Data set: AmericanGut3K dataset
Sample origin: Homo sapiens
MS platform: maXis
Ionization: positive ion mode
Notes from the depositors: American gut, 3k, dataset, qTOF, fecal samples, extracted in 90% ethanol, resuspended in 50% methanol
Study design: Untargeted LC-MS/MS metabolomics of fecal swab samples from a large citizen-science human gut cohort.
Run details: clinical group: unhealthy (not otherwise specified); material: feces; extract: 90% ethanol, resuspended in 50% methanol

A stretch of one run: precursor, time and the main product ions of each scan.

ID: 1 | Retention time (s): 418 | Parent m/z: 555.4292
│ m/z │ 相対強度 │
│ 555.431 │ 6 │
│ 538.403 │ 5 │
│ 537.400 │ 15 │
│ 256.234 │ 18 │
│ 255.230 │ 100 │

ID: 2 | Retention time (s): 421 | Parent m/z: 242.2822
│ m/z │ 相対強度 │
│ 242.283 │ 100 │
│ 220.892 │ 1 │
│ 207.056 │ 1 │
│ 183.124 │ 1 │
│ 181.163 │ 1 │
│ 173.104 │ 1 │
│ 88.072 │ 1 │
│ 85.100 │ 3 │
│ 81.996 │ 1 │

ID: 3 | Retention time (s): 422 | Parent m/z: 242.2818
│ m/z │ 相対強度 │
│ 242.282 │ 100 │
│ 231.144 │ 1 │
│ 127.146 │ 1 │
│ 85.101 │ 4 │

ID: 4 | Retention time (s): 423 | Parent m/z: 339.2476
│ m/z │ 相対強度 │
│ 339.249 │ 100 │
│ 337.249 │ 6 │
│ 296.317 │ 6 │
│ 292.273 │ 5 │
│ 288.282 │ 6 │
│ 279.229 │ 5 │
│ 263.262 │ 5 │
│ 219.207 │ 8 │
│ 143.106 │ 7 │
│ 133.101 │ 6 │
│ 131.085 │ 5 │
│ 95.081 │ 10 │
│ 93.057 │ 4 │

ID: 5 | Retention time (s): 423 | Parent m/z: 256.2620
│ m/z │ 相対強度 │
│ 256.261 │ 100 │
│ 253.893 │ 2 │
│ 234.957 │ 1 │
│ 233.891 │ 1 │
│ 215.256 │ 2 │
│ 212.240 │ 2 │
│ 156.074 │ 1 │
│ 111.116 │ 1 │
│ 102.090 │ 2 │
│ 96.086 │ 2 │
│ 95.084 │ 1 │
│ 85.098 │ 1 │
│ 83.084 │ 2 │
│ 83.048 │ 1 │

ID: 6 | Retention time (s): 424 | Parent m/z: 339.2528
│ m/z │ 相対強度 │
│ 337.261 │ 65 │
│ 320.251 │ 74 │
│ 303.291 │ 47 │
│ 298.233 │ 62 │
│ 254.017 │ 68 │
│ 237.214 │ 53 │
│ 229.075 │ 100 │
│ 135.115 │ 76 │

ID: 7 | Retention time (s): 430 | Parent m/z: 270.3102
│ m/z │ 相対強度 │
│ 270.313 │ 100 │
│ 267.301 │ 5 │
│ 204.891 │ 4 │
│ 151.141 │ 4 │
│ 113.110 │ 5 │
│ 81.068 │ 4 │

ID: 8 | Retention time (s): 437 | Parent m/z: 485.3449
│ m/z │ 相対強度 │
│ 485.339 │ 100 │
│ 483.820 │ 8 │
│ 482.394 │ 8 │
│ 426.331 │ 7 │
│ 411.357 │ 7 │
│ 381.265 │ 8 │
│ 364.219 │ 10 │
│ 311.296 │ 7 │
│ 267.194 │ 7 │
│ 247.200 │ 7 │
│ 245.227 │ 8 │
│ 227.199 │ 7 │
│ 200.112 │ 10 │
│ 179.050 │ 6 │
│ 161.125 │ 7 │
│ 148.121 │ 8 │
│ 123.115 │ 8 │
│ 99.079 │ 10 │

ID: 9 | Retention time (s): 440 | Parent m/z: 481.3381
│ m/z │ 相対強度 │
│ 479.334 │ 26 │
│ 284.265 │ 22 │
│ 283.263 │ 100 │
│ 269.240 │ 4 │
│ 265.158 │ 5 │
│ 177.110 │ 8 │
│ 175.097 │ 7 │
│ 135.120 │ 4 │
│ 133.083 │ 26 │
│ 89.058 │ 26 │

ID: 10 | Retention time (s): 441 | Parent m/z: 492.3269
│ m/z │ 相対強度 │
│ 435.302 │ 5 │
│ 435.271 │ 4 │
│ 362.233 │ 4 │
│ 309.279 │ 4 │
│ 286.278 │ 8 │
│ 285.271 │ 7 │
│ 284.263 │ 21 │
│ 283.262 │ 100 │
│ 283.216 │ 6 │
│ 177.107 │ 5 │
│ 171.136 │ 10 │
│ 166.086 │ 9 │
│ 133.084 │ 24 │
│ 89.058 │ 18 │

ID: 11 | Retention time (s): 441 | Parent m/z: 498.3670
│ m/z │ 相対強度 │
│ 496.335 │ 5 │
│ 495.323 │ 7 │
│ 492.832 │ 6 │
│ 285.268 │ 6 │
│ 284.267 │ 16 │
│ 283.261 │ 100 │
│ 254.150 │ 7 │
│ 232.132 │ 5 │
│ 177.108 │ 4 │
│ 133.083 │ 6 │
│ 95.083 │ 8 │
│ 89.059 │ 14 │

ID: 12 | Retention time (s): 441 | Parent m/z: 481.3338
│ m/z │ 相対強度 │
│ 479.333 │ 9 │
│ 284.267 │ 14 │
│ 283.262 │ 100 │
│ 221.135 │ 5 │
│ 199.122 │ 5 │
│ 177.111 │ 13 │
│ 133.084 │ 23 │
│ 89.058 │ 19 │

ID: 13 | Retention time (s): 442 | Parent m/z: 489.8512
│ m/z │ 相対強度 │
│ 488.299 │ 8 │
│ 284.265 │ 23 │
│ 283.261 │ 100 │
│ 255.230 │ 4 │
│ 177.118 │ 7 │
│ 171.135 │ 16 │
│ 155.097 │ 6 │
│ 133.084 │ 10 │
│ 95.083 │ 4 │

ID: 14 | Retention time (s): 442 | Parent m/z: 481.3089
│ m/z │ 相対強度 │
│ 481.307 │ 100 │
│ 479.328 │ 7 │
│ 284.266 │ 16 │
│ 283.262 │ 87 │
│ 239.237 │ 5 │
│ 177.112 │ 11 │
│ 133.084 │ 15 │
│ 89.057 │ 18 │

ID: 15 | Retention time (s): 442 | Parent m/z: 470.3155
│ m/z │ 相対強度 │
│ 470.317 │ 6 │
│ 285.265 │ 4 │
│ 284.264 │ 22 │
│ 283.262 │ 100 │
│ 239.231 │ 6 │
│ 221.136 │ 4 │
│ 177.105 │ 5 │
│ 133.084 │ 8 │
│ 95.084 │ 6 │
│ 89.058 │ 10 │
│ 83.081 │ 5 │

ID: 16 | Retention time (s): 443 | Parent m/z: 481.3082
│ m/z │ 相対強度 │
│ 481.306 │ 100 │
│ 479.333 │ 3 │
│ 284.266 │ 13 │
│ 283.262 │ 68 │
│ 239.235 │ 4 │
│ 177.110 │ 6 │
│ 133.085 │ 14 │
│ 89.058 │ 14 │
│ 87.041 │ 3 │

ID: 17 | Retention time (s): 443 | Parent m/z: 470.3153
│ m/z │ 相対強度 │
│ 470.317 │ 15 │
│ 467.283 │ 6 │
│ 285.269 │ 4 │
│ 284.266 │ 22 │
│ 283.261 │ 100 │
│ 239.230 │ 7 │
│ 221.140 │ 7 │
│ 188.100 │ 5 │
│ 177.112 │ 4 │
│ 133.084 │ 11 │
│ 97.098 │ 4 │
│ 95.082 │ 6 │
│ 89.059 │ 10 │

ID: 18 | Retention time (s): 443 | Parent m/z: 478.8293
│ m/z │ 相対強度 │
│ 284.266 │ 14 │
│ 283.262 │ 100 │
│ 177.108 │ 6 │
│ 133.083 │ 17 │
│ 89.057 │ 19 │

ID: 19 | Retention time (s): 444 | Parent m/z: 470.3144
│ m/z │ 相対強度 │
│ 470.312 │ 9 │
│ 351.205 │ 4 │
│ 284.266 │ 22 │
│ 283.261 │ 100 │
│ 283.221 │ 4 │
│ 239.237 │ 19 │
│ 188.100 │ 4 │
│ 177.105 │ 4 │
│ 166.083 │ 5 │
│ 133.087 │ 7 │
│ 111.114 │ 5 │
│ 89.058 │ 15 │

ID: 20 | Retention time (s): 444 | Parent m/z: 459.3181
│ m/z │ 相対強度 │
│ 457.344 │ 13 │
│ 284.264 │ 20 │
│ 283.261 │ 100 │
│ 239.239 │ 5 │
│ 177.110 │ 11 │
│ 155.100 │ 5 │
│ 133.084 │ 18 │
│ 95.085 │ 8 │
│ 89.058 │ 18 │

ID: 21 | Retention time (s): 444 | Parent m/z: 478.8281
│ m/z │ 相対強度 │
│ 470.326 │ 4 │
│ 284.265 │ 22 │
│ 283.261 │ 100 │
│ 255.229 │ 11 │
│ 177.108 │ 4 │
│ 133.084 │ 10 │
│ 89.057 │ 12 │

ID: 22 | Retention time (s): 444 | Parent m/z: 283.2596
│ m/z │ 相対強度 │
│ 283.260 │ 100 │
│ 265.252 │ 5 │
│ 243.254 │ 5 │
│ 242.281 │ 6 │
│ 239.149 │ 5 │
│ 190.843 │ 4 │
│ 189.155 │ 6 │
│ 185.166 │ 7 │
│ 179.103 │ 5 │
│ 169.102 │ 4 │
│ 156.144 │ 9 │
│ 141.088 │ 6 │
│ 133.081 │ 7 │
│ 127.108 │ 4 │
│ 99.041 │ 3 │
│ 86.104 │ 6 │

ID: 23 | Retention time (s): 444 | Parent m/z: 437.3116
│ m/z │ 相対強度 │
│ 435.305 │ 7 │
│ 435.273 │ 4 │
│ 378.272 │ 5 │
│ 377.266 │ 4 │
│ 284.262 │ 21 │
│ 283.259 │ 100 │
│ 239.244 │ 6 │
│ 239.221 │ 5 │
│ 177.110 │ 14 │
│ 133.084 │ 14 │
│ 116.992 │ 6 │
│ 102.068 │ 4 │
│ 98.982 │ 26 │
│ 95.083 │ 7 │
│ 89.057 │ 20 │
│ 87.042 │ 7 │
│ 85.098 │ 6 │

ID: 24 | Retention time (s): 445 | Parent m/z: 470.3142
│ m/z │ 相対強度 │
│ 467.290 │ 5 │
│ 284.266 │ 18 │
│ 283.262 │ 100 │
│ 239.238 │ 7 │
│ 234.224 │ 4 │
│ 188.107 │ 4 │
│ 144.075 │ 5 │
│ 133.086 │ 12 │
│ 131.069 │ 4 │
│ 89.059 │ 16 │
│ 87.043 │ 5 │

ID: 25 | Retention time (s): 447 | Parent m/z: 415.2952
│ m/z │ 相対強度 │
│ 413.322 │ 13 │
│ 327.200 │ 6 │
│ 295.265 │ 9 │
│ 283.262 │ 100 │
│ 239.240 │ 6 │
│ 239.143 │ 7 │
│ 237.223 │ 5 │
│ 235.242 │ 7 │
│ 177.116 │ 7 │
│ 177.095 │ 6 │
│ 159.111 │ 6 │
│ 152.155 │ 6 │
│ 133.083 │ 18 │
│ 131.062 │ 7 │
│ 123.115 │ 11 │
│ 109.096 │ 6 │
│ 97.095 │ 6 │
│ 89.057 │ 40 │

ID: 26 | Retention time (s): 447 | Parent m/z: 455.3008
│ m/z │ 相対強度 │
│ 455.298 │ 100 │
│ 452.786 │ 6 │
│ 314.211 │ 6 │
│ 307.255 │ 5 │
│ 284.263 │ 15 │
│ 283.263 │ 17 │
│ 258.918 │ 6 │
│ 256.232 │ 8 │
│ 239.239 │ 10 │
│ 219.206 │ 5 │
│ 203.941 │ 5 │
│ 203.171 │ 8 │
│ 196.080 │ 8 │
│ 171.136 │ 5 │
│ 127.107 │ 6 │
│ 123.116 │ 6 │
│ 121.100 │ 6 │
│ 121.045 │ 8 │

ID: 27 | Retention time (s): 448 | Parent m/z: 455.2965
│ m/z │ 相対強度 │
│ 455.295 │ 100 │
│ 450.364 │ 6 │
│ 436.980 │ 6 │
│ 420.175 │ 6 │
│ 265.153 │ 6 │
│ 233.174 │ 5 │
│ 228.225 │ 5 │
│ 227.192 │ 6 │
│ 215.155 │ 5 │
│ 199.167 │ 10 │
│ 178.942 │ 6 │
│ 177.113 │ 5 │
│ 172.139 │ 5 │
│ 169.101 │ 6 │
│ 165.167 │ 9 │
│ 111.044 │ 6 │
│ 89.058 │ 6 │

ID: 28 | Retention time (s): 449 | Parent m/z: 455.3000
│ m/z │ 相対強度 │
│ 455.296 │ 100 │
│ 438.410 │ 5 │
│ 395.725 │ 5 │
│ 310.158 │ 4 │
│ 299.177 │ 5 │
│ 283.260 │ 8 │
│ 269.118 │ 4 │
│ 200.948 │ 5 │
│ 171.136 │ 14 │
│ 122.067 │ 4 │
│ 98.978 │ 6 │
│ 85.100 │ 6 │

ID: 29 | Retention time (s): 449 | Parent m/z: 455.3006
│ m/z │ 相対強度 │
│ 455.296 │ 100 │
│ 453.313 │ 6 │
│ 438.309 │ 4 │
│ 436.048 │ 5 │
│ 333.316 │ 4 │
│ 307.259 │ 7 │
│ 283.264 │ 7 │
│ 247.238 │ 4 │
│ 245.790 │ 6 │
│ 226.103 │ 5 │
│ 199.171 │ 15 │
│ 175.110 │ 3 │
│ 173.997 │ 4 │
│ 171.136 │ 8 │
│ 169.100 │ 5 │
│ 149.129 │ 12 │
│ 89.055 │ 5 │
│ 81.070 │ 4 │

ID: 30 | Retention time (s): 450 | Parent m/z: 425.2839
│ m/z │ 相対強度 │
│ 425.288 │ 100 │
│ 345.281 │ 4 │
│ 320.046 │ 6 │
│ 294.306 │ 6 │
│ 283.264 │ 15 │
│ 265.130 │ 9 │
│ 251.219 │ 5 │
│ 249.040 │ 8 │
│ 185.128 │ 6 │
│ 183.173 │ 8 │
│ 175.145 │ 7 │
│ 150.124 │ 7 │
│ 133.081 │ 7 │
│ 121.097 │ 7 │
│ 119.085 │ 5 │
│ 93.068 │ 8 │
│ 85.101 │ 5 │

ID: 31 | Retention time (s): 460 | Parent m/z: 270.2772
│ m/z │ 相対強度 │
│ 270.276 │ 100 │
│ 268.259 │ 2 │
│ 180.880 │ 2 │
│ 85.101 │ 6 │

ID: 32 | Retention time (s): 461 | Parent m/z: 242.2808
│ m/z │ 相対強度 │
│ 242.283 │ 100 │
│ 242.249 │ 25 │
│ 241.776 │ 2 │
│ 241.227 │ 1 │

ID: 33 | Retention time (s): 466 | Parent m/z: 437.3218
│ m/z │ 相対強度 │
│ 437.323 │ 100 │
│ 421.328 │ 1 │
│ 379.335 │ 1 │
│ 378.182 │ 1 │
│ 267.171 │ 1 │
│ 261.256 │ 2 │
│ 229.208 │ 2 │
│ 181.821 │ 1 │
│ 179.176 │ 2 │
│ 177.111 │ 1 │
│ 116.993 │ 4 │
│ 98.983 │ 31 │

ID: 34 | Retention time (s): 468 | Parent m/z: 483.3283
│ m/z │ 相対強度 │
│ 483.333 │ 10 │
│ 481.349 │ 100 │

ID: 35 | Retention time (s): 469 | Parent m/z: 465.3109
│ m/z │ 相対強度 │
│ 465.316 │ 100 │
│ 463.339 │ 13 │
│ 405.296 │ 28 │
│ 403.928 │ 10 │
│ 332.214 │ 9 │
│ 310.209 │ 7 │
│ 279.253 │ 10 │
│ 278.143 │ 8 │
│ 265.213 │ 8 │
│ 208.064 │ 8 │
│ 207.208 │ 9 │
│ 177.162 │ 10 │
│ 168.137 │ 8 │
│ 125.093 │ 8 │
│ 123.115 │ 9 │
│ 97.027 │ 7 │
│ 89.056 │ 13 │
│ 79.054 │ 7 │

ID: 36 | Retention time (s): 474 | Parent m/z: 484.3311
│ m/z │ 相対強度 │
│ 482.372 │ 9 │
│ 463.319 │ 10 │
│ 371.215 │ 8 │
│ 312.294 │ 29 │
│ 311.292 │ 100 │
│ 268.281 │ 14 │
│ 243.151 │ 8 │
│ 227.201 │ 15 │
│ 188.102 │ 23 │
│ 180.129 │ 9 │
│ 177.105 │ 22 │
│ 171.135 │ 20 │
│ 166.098 │ 10 │
│ 113.128 │ 11 │
│ 108.084 │ 8 │
│ 92.056 │ 9 │
│ 89.059 │ 17 │
│ 80.051 │ 8 │

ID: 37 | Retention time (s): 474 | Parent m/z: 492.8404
│ m/z │ 相対強度 │
│ 312.297 │ 22 │
│ 311.294 │ 100 │
│ 297.276 │ 9 │
│ 227.200 │ 12 │
│ 199.167 │ 6 │
│ 177.113 │ 14 │
│ 171.137 │ 5 │
│ 133.084 │ 15 │
│ 95.083 │ 5 │
│ 89.058 │ 27 │

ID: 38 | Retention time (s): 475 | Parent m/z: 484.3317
│ m/z │ 相対強度 │
│ 484.330 │ 6 │
│ 481.346 │ 9 │
│ 481.250 │ 5 │
│ 365.257 │ 5 │
│ 312.294 │ 26 │
│ 311.293 │ 100 │
│ 279.144 │ 5 │
│ 269.727 │ 4 │
│ 267.279 │ 4 │
│ 210.120 │ 6 │
│ 195.124 │ 4 │
│ 177.114 │ 8 │
│ 157.053 │ 5 │
│ 138.136 │ 4 │
│ 115.104 │ 5 │
│ 109.102 │ 5 │
│ 95.085 │ 5 │
│ 89.058 │ 8 │

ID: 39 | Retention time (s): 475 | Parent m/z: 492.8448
│ m/z │ 相対強度 │
│ 312.297 │ 16 │
│ 311.293 │ 100 │
│ 297.274 │ 5 │
│ 267.270 │ 4 │
│ 221.138 │ 6 │
│ 177.107 │ 7 │
│ 133.085 │ 16 │
│ 89.058 │ 11 │

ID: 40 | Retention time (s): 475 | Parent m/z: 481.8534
│ m/z │ 相対強度 │
│ 480.300 │ 15 │
│ 312.299 │ 13 │
│ 311.294 │ 100 │
│ 227.201 │ 4 │
│ 171.135 │ 7 │
│ 133.083 │ 5 │
│ 103.037 │ 5 │
│ 89.058 │ 19 │

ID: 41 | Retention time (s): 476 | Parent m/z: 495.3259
│ m/z │ 相対強度 │
│ 495.322 │ 96 │
│ 312.297 │ 20 │
│ 311.293 │ 100 │
│ 177.111 │ 13 │
│ 155.096 │ 4 │
│ 133.084 │ 19 │
│ 89.058 │ 17 │

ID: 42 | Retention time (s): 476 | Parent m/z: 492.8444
│ m/z │ 相対強度 │
│ 312.295 │ 17 │
│ 311.293 │ 100 │
│ 298.281 │ 4 │
│ 297.284 │ 5 │
│ 221.136 │ 5 │
│ 177.110 │ 8 │
│ 171.139 │ 10 │
│ 133.082 │ 18 │
│ 95.086 │ 5 │
│ 89.058 │ 15 │

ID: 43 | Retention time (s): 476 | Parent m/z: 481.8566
│ m/z │ 相対強度 │
│ 480.301 │ 11 │
│ 463.389 │ 6 │
│ 429.250 │ 4 │
│ 312.295 │ 19 │
│ 311.291 │ 100 │
│ 267.265 │ 10 │
│ 227.188 │ 5 │
│ 177.109 │ 5 │
│ 173.153 │ 6 │
│ 144.073 │ 5 │
│ 133.083 │ 9 │
│ 91.074 │ 6 │
│ 89.057 │ 14 │
│ 85.104 │ 5 │
│ 83.084 │ 4 │

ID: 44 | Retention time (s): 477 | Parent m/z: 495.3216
│ m/z │ 相対強度 │
│ 495.322 │ 98 │
│ 312.296 │ 26 │
│ 311.293 │ 100 │
│ 267.266 │ 8 │
│ 221.137 │ 4 │
│ 177.110 │ 12 │
│ 133.083 │ 27 │
│ 89.058 │ 23 │

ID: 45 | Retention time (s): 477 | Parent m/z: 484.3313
│ m/z │ 相対強度 │
│ 482.515 │ 4 │
│ 481.349 │ 5 │
│ 481.258 │ 5 │
│ 377.208 │ 4 │
│ 312.297 │ 27 │
│ 311.292 │ 100 │
│ 310.974 │ 4 │
│ 299.174 │ 4 │
│ 267.265 │ 9 │
│ 254.138 │ 5 │
│ 188.098 │ 7 │
│ 177.113 │ 4 │
│ 166.089 │ 5 │
│ 123.119 │ 5 │
│ 113.131 │ 6 │
│ 109.095 │ 4 │
│ 89.059 │ 7 │

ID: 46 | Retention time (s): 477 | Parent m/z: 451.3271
│ m/z │ 相対強度 │
│ 313.294 │ 6 │
│ 312.297 │ 22 │
│ 311.291 │ 100 │
│ 311.060 │ 6 │
│ 267.266 │ 16 │
│ 267.135 │ 6 │
│ 227.200 │ 13 │
│ 200.127 │ 6 │
│ 199.122 │ 17 │
│ 177.110 │ 31 │
│ 175.095 │ 7 │
│ 171.137 │ 10 │
│ 171.120 │ 5 │
│ 155.105 │ 7 │
│ 133.082 │ 62 │
│ 98.982 │ 19 │
│ 89.059 │ 39 │
│ 83.080 │ 8 │

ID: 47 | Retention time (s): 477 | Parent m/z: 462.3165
│ m/z │ 相対強度 │
│ 460.313 │ 7 │
│ 405.297 │ 11 │
│ 323.294 │ 11 │
│ 312.291 │ 32 │
│ 311.293 │ 100 │
│ 297.280 │ 27 │
│ 283.259 │ 6 │
│ 267.276 │ 10 │
│ 263.243 │ 6 │
│ 214.251 │ 6 │
│ 191.140 │ 9 │
│ 187.142 │ 7 │
│ 162.134 │ 7 │
│ 133.081 │ 15 │
│ 117.093 │ 7 │
│ 97.106 │ 8 │
│ 89.060 │ 10 │
│ 85.096 │ 19 │

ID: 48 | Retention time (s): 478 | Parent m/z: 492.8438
│ m/z │ 相対強度 │
│ 312.290 │ 10 │
│ 311.293 │ 100 │
│ 283.253 │ 4 │
│ 177.112 │ 5 │
│ 133.082 │ 8 │
│ 89.058 │ 5 │

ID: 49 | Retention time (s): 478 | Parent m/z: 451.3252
│ m/z │ 相対強度 │
│ 448.795 │ 6 │
│ 313.302 │ 8 │
│ 312.293 │ 20 │
│ 311.293 │ 100 │
│ 227.198 │ 4 │
│ 221.126 │ 6 │
│ 199.120 │ 7 │
│ 184.177 │ 4 │
│ 183.171 │ 11 │
│ 177.111 │ 21 │
│ 133.085 │ 35 │
│ 102.070 │ 4 │
│ 98.983 │ 8 │
│ 97.102 │ 5 │
│ 89.057 │ 48 │
│ 85.099 │ 7 │
│ 80.054 │ 4 │

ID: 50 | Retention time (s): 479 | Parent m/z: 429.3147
│ m/z │ 相対強度 │
│ 427.301 │ 16 │
│ 426.781 │ 9 │
│ 395.180 │ 8 │
│ 324.326 │ 12 │
│ 313.306 │ 8 │
│ 312.294 │ 45 │
│ 311.293 │ 100 │
│ 309.278 │ 13 │
│ 283.251 │ 8 │
│ 271.097 │ 8 │
│ 221.140 │ 8 │
│ 177.110 │ 20 │
│ 174.071 │ 8 │
│ 171.138 │ 8 │
│ 133.082 │ 17 │
│ 98.060 │ 9 │
│ 95.083 │ 10 │
│ 89.061 │ 18 │

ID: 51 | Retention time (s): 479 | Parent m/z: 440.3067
│ m/z │ 相対強度 │
│ 438.511 │ 97 │
│ 438.352 │ 20 │
│ 429.316 │ 25 │
│ 312.299 │ 36 │
│ 311.290 │ 100 │
│ 311.101 │ 26 │
│ 309.288 │ 23 │
│ 309.229 │ 23 │
│ 267.270 │ 85 │
│ 243.283 │ 23 │
│ 151.094 │ 22 │
│ 147.003 │ 37 │
│ 137.135 │ 32 │
│ 127.109 │ 23 │
│ 123.103 │ 31 │
│ 95.086 │ 23 │
│ 87.089 │ 27 │
│ 81.072 │ 31 │

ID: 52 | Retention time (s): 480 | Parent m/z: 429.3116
│ m/z │ 相対強度 │
│ 397.246 │ 4 │
│ 353.215 │ 4 │
│ 312.300 │ 29 │
│ 311.292 │ 100 │
│ 311.217 │ 4 │
│ 310.946 │ 5 │
│ 309.283 │ 6 │
│ 283.263 │ 5 │
│ 227.196 │ 11 │
│ 218.103 │ 8 │
│ 199.115 │ 4 │
│ 177.111 │ 11 │
│ 171.140 │ 12 │
│ 144.099 │ 6 │
│ 135.088 │ 5 │
│ 133.085 │ 15 │
│ 97.062 │ 6 │
│ 89.058 │ 14 │

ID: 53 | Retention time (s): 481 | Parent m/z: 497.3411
│ m/z │ 相対強度 │
│ 497.343 │ 100 │
│ 495.315 │ 6 │
│ 494.562 │ 3 │
│ 439.335 │ 5 │
│ 432.254 │ 2 │
│ 317.332 │ 3 │
│ 317.285 │ 2 │
│ 311.296 │ 7 │
│ 297.706 │ 2 │
│ 264.928 │ 2 │
│ 251.267 │ 2 │
│ 205.193 │ 2 │
│ 181.186 │ 2 │
│ 171.138 │ 2 │
│ 155.014 │ 2 │
│ 128.156 │ 2 │
│ 117.089 │ 2 │
│ 98.985 │ 2 │

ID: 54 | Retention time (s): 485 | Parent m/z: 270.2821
│ m/z │ 相対強度 │
│ 270.278 │ 100 │
│ 192.031 │ 8 │
│ 97.098 │ 17 │

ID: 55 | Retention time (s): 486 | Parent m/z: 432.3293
│ m/z │ 相対強度 │
│ 313.288 │ 6 │
│ 312.296 │ 34 │
│ 311.291 │ 100 │
│ 284.264 │ 5 │
│ 283.259 │ 9 │
│ 219.985 │ 4 │
│ 119.067 │ 8 │
│ 98.983 │ 29 │

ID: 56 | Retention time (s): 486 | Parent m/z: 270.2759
│ m/z │ 相対強度 │
│ 270.276 │ 100 │
│ 252.259 │ 4 │

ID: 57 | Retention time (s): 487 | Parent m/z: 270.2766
│ m/z │ 相対強度 │
│ 270.277 │ 100 │
│ 268.268 │ 2 │
│ 252.265 │ 2 │
│ 251.128 │ 2 │
│ 233.111 │ 3 │
│ 219.115 │ 2 │
│ 113.135 │ 3 │
│ 92.971 │ 3 │
│ 85.100 │ 2 │
│ 84.078 │ 2 │

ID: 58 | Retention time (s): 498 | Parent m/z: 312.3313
│ m/z │ 相対強度 │
│ 310.315 │ 54 │
│ 278.347 │ 48 │
│ 270.297 │ 33 │
│ 270.281 │ 38 │
│ 269.302 │ 56 │
│ 239.151 │ 58 │
│ 169.869 │ 42 │
│ 156.075 │ 54 │
│ 147.116 │ 54 │
│ 133.065 │ 58 │
│ 99.116 │ 100 │
│ 97.098 │ 48 │

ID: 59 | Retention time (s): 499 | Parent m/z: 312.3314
│ m/z │ 相対強度 │
│ 310.323 │ 57 │
│ 310.298 │ 43 │
│ 309.225 │ 58 │
│ 270.274 │ 100 │
│ 242.242 │ 36 │
│ 171.094 │ 64 │
│ 88.077 │ 62 │

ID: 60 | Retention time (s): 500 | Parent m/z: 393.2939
│ m/z │ 相対強度 │
│ 391.298 │ 100 │
│ 391.133 │ 25 │
│ 379.298 │ 18 │
│ 375.286 │ 19 │
│ 344.952 │ 22 │
│ 341.314 │ 30 │
│ 306.145 │ 23 │
│ 283.167 │ 22 │
│ 256.203 │ 18 │
│ 246.229 │ 22 │
│ 233.226 │ 25 │
│ 176.988 │ 23 │
│ 175.145 │ 18 │
│ 174.091 │ 23 │
│ 158.122 │ 38 │
│ 158.104 │ 25 │
│ 149.021 │ 74 │
│ 109.086 │ 18 │
